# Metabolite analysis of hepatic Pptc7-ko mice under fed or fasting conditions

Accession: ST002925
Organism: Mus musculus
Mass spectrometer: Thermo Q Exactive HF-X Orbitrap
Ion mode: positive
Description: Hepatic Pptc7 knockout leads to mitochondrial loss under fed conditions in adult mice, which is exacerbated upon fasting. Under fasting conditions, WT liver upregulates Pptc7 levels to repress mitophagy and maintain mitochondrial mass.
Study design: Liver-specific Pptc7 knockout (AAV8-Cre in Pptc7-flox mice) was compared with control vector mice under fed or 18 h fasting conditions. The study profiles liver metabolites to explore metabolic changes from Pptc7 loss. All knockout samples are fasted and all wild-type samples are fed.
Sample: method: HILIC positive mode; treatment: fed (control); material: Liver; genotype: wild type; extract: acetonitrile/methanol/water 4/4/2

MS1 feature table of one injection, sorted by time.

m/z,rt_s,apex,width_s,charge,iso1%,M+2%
398.241,437,3.1e5,8,-,-,-
110.097,437,3.0e5,7,-,-,-
881.502,437,2.7e5,7,-,-,-
414.337,437,2.6e5,9,-,-,-
808.074,437,2.4e5,7,-,-,-
476.275,437,2.4e5,6,-,-,-
157.134,437,2.4e5,9,-,-,-
794.508,437,2.3e5,5,-,-,-
302.196,438,1.2e6,11,1,17,-
376.259,438,1.0e6,11,-,-,-
502.278,438,7.4e5,7,-,-,-
393.286,438,6.6e5,13,1,31,-
889.527,438,6.4e5,7,1,55,-
446.326,438,6.1e5,6,1,27,-
194.165,438,3.6e5,9,-,-,-
480.309,438,3.2e5,10,-,-,-
878.569,439,1.7e6,3,1,55,-
721.507,439,1.6e6,7,1,52,14
454.292,439,9.8e5,11,-,-,-
685.436,439,9.7e5,9,1,56,-
428.375,439,8.2e5,5,1,34,-
701.410,439,4.7e5,8,1,43,-
216.121,439,3.9e5,7,-,-,-
437.194,439,3.0e5,7,-,-,-
463.328,439,2.9e5,7,-,-,-
876.551,439,1.8e6,2,1,55,-
267.009,439,4.2e5,6,-,-,-
170.970,439,3.6e5,5,-,-,-
473.265,439,3.2e5,6,-,-,-
812.542,439,3.0e5,8,-,-,-
166.055,439,2.3e5,3,-,-,-
186.995,440,1.4e6,8,-,-,-
268.998,440,5.9e5,7,-,-,-
94.046,440,4.0e5,8,-,-,-
202.969,440,3.7e5,7,-,-,-
884.614,440,3.3e5,3,-,-,-
170.129,440,3.1e5,8,-,-,-
240.975,440,3.1e5,6,-,-,-
247.004,440,3.0e5,6,-,-,-
281.952,440,2.9e5,5,-,-,-
160.108,440,2.5e5,5,-,-,-
398.762,440,2.4e5,8,-,-,-
816.590,440,2.2e5,2,-,-,-
104.107,440,2.0e6,12,-,-,-
146.019,440,1.8e6,12,1,6,-
222.005,440,1.4e6,6,-,-,-
102.034,440,5.5e5,9,-,-,-
225.029,440,4.5e5,7,-,-,-
882.596,440,4.4e5,3,1,60,-
184.003,440,4.2e5,6,-,-,-
120.966,440,3.4e5,15,-,-,-
860.616,441,2.7e6,4,1,53,-
852.550,441,2.3e6,5,1,56,-
862.631,441,2.1e6,4,1,56,-
870.541,441,1.2e6,3,1,47,-
790.573,441,1.0e6,3,1,63,-
939.543,441,2.8e5,4,-,-,-
840.558,441,2.5e5,7,-,-,-
941.559,441,2.3e5,8,-,-,-
872.557,442,1.3e6,3,1,58,-
766.573,442,1.1e6,4,-,-,-
848.613,442,1.1e6,3,1,53,-
842.564,442,8.6e5,3,1,49,-
818.605,442,8.0e5,5,-,-,-
81.045,442,3.7e5,10,-,-,-
824.617,442,1.2e6,4,1,56,-
422.762,442,6.0e5,4,2,67,-
829.056,442,4.8e5,4,1,47,-
831.068,442,3.8e5,4,1,72,-
818.566,443,2.1e6,4,1,51,-
838.630,443,2.0e6,5,1,52,28
826.534,443,1.7e6,3,1,41,-
848.554,443,1.2e6,4,1,47,-
910.552,443,8.2e5,4,1,60,-
888.560,443,8.0e5,4,1,54,-
837.544,443,4.3e5,4,-,-,-
794.567,443,1.9e6,5,1,47,-
794.605,443,1.6e6,4,1,66,20
792.589,443,1.1e6,4,1,57,-
864.622,443,9.4e5,3,1,41,-
904.536,443,8.6e5,4,-,-,-
816.549,443,7.1e5,3,2,78,-
819.064,443,5.6e5,2,1,51,-
767.577,443,4.6e5,4,-,-,-
768.590,444,2.3e6,2,1,42,14
806.056,444,1.1e6,3,-,-,-
396.311,444,2.9e5,7,-,-,-
768.553,445,2.2e6,3,-,-,-
335.269,445,1.3e6,8,1,31,-
410.762,445,6.0e5,4,-,-,-
800.617,445,2.3e6,3,1,61,-
434.338,445,6.7e5,2,-,-,-
824.553,446,1.3e6,3,-,-,-
791.554,446,5.7e5,3,2,69,-
795.066,446,3.7e5,6,-,-,-
184.073,447,3.1e6,6,-,-,-
794.508,447,5.0e5,4,-,-,-
777.541,447,1.6e6,3,2,91,-
787.027,447,9.5e5,3,1,53,-
779.051,447,6.7e5,3,-,-,-
799.533,447,6.0e5,8,1,76,-
742.537,447,4.8e5,6,-,-,-
781.053,448,1.8e6,3,1,54,21
398.762,448,1.7e6,4,2,36,-
769.556,448,1.7e6,4,2,91,-
816.621,448,1.7e6,4,1,60,29
856.538,448,1.6e6,4,1,72,-
746.605,448,1.6e6,4,-,-,-
840.561,448,1.3e6,4,1,60,-
875.508,448,1.3e6,3,1,67,-
771.060,448,9.2e5,3,-,-,-
788.538,448,7.7e5,2,1,44,-
957.513,448,4.0e5,3,-,-,-
874.506,448,3.8e5,4,-,-,-
878.524,448,3.6e5,3,-,-,-
862.553,449,2.6e6,4,1,51,-
752.521,449,1.5e6,3,-,-,-
766.533,449,1.0e6,3,1,58,-
770.509,449,6.7e5,3,-,-,-
922.560,449,4.0e5,3,-,-,-
938.540,449,3.6e5,3,-,-,-
769.051,449,3.5e5,3,-,-,-
424.342,449,3.0e6,5,1,30,-
865.527,449,1.6e6,4,1,55,-
720.553,449,8.4e5,3,-,-,-
774.563,449,7.1e5,4,1,37,-
241.026,449,7.1e5,17,-,-,-
720.590,449,6.9e5,3,-,-,-
158.972,449,5.9e5,15,-,-,-
704.522,449,4.6e5,3,-,-,-
881.503,449,3.6e5,3,1,70,-
845.530,449,3.0e5,3,-,-,-
240.028,449,2.9e5,12,-,-,-
297.926,449,2.9e5,10,-,-,-
282.013,449,2.5e5,12,-,-,-
398.326,450,2.9e6,4,1,21,-
200.997,450,2.4e6,14,-,-,-
706.538,450,2.1e6,3,1,40,-
281.952,450,1.5e6,12,-,-,-
813.547,450,1.2e6,8,1,33,-
100.113,450,9.7e5,4,-,-,-
834.528,450,6.2e5,9,1,73,-
728.522,450,6.1e5,3,1,48,-
858.523,450,5.9e5,6,-,-,-
338.967,450,3.7e5,10,-,-,-
223.008,450,3.5e5,17,-,-,-
339.018,450,3.4e5,14,-,-,-
124.024,450,3.3e5,36,-,-,-
202.994,450,3.1e5,13,-,-,-
357.988,450,3.1e5,8,-,-,-
183.062,450,2.6e5,38,-,-,-
445.958,450,2.5e5,10,-,-,-
854.566,450,2.3e5,13,-,-,-
382.295,450,3.0e6,6,1,23,-
809.518,450,1.0e6,8,-,-,-
370.295,450,9.4e5,7,1,24,-
396.311,450,9.1e5,5,1,27,-
240.976,450,9.0e5,11,-,-,-
144.138,450,8.8e5,6,-,-,-
363.955,450,8.7e5,10,-,-,-
280.954,450,6.4e5,12,-,-,-
422.325,450,6.1e5,4,1,31,-
225.029,450,5.8e5,19,-,-,-
701.410,450,5.6e5,8,1,48,-
184.003,450,4.5e5,20,-,-,-
263.031,450,4.5e5,16,-,-,-
437.193,450,4.5e5,14,-,-,-
364.016,450,4.1e5,9,-,-,-
297.991,450,4.1e5,12,-,-,-
211.012,450,4.0e5,31,-,-,-
420.970,450,4.0e5,13,-,-,-
323.040,450,4.0e5,13,-,-,-
368.279,450,3.7e5,8,-,-,-
750.522,450,3.6e5,6,-,-,-
830.497,450,2.8e5,8,-,-,-
627.534,450,2.5e5,7,-,-,-
288.030,450,2.4e5,14,-,-,-
420.309,450,2.3e5,3,-,-,-
398.965,450,2.3e5,8,-,-,-
508.991,450,2.3e5,8,-,-,-
811.667,450,2.2e5,8,-,-,-
206.077,451,1.7e6,36,-,-,-
185.021,451,4.5e5,24,-,-,-
139.018,451,3.4e5,35,-,-,-
453.167,451,3.3e5,30,-,-,-
362.957,451,2.3e5,11,-,-,-
595.349,451,2.3e5,6,-,-,-
140.002,452,2.2e6,38,1,5,-
247.004,452,1.3e6,14,1,16,-
180.978,452,7.9e5,18,-,-,-
206.027,452,5.0e5,15,-,-,-
223.058,452,3.7e5,22,-,-,-
170.129,452,3.5e5,10,-,-,-
404.993,452,3.0e5,9,-,-,-
129.102,452,8.7e5,16,-,-,-
329.007,452,5.7e5,14,1,21,19
278.955,452,3.6e5,15,-,-,-
379.994,452,3.3e5,14,-,-,-
189.970,453,3.2e5,16,-,-,-
262.982,454,2.9e6,16,-,-,-
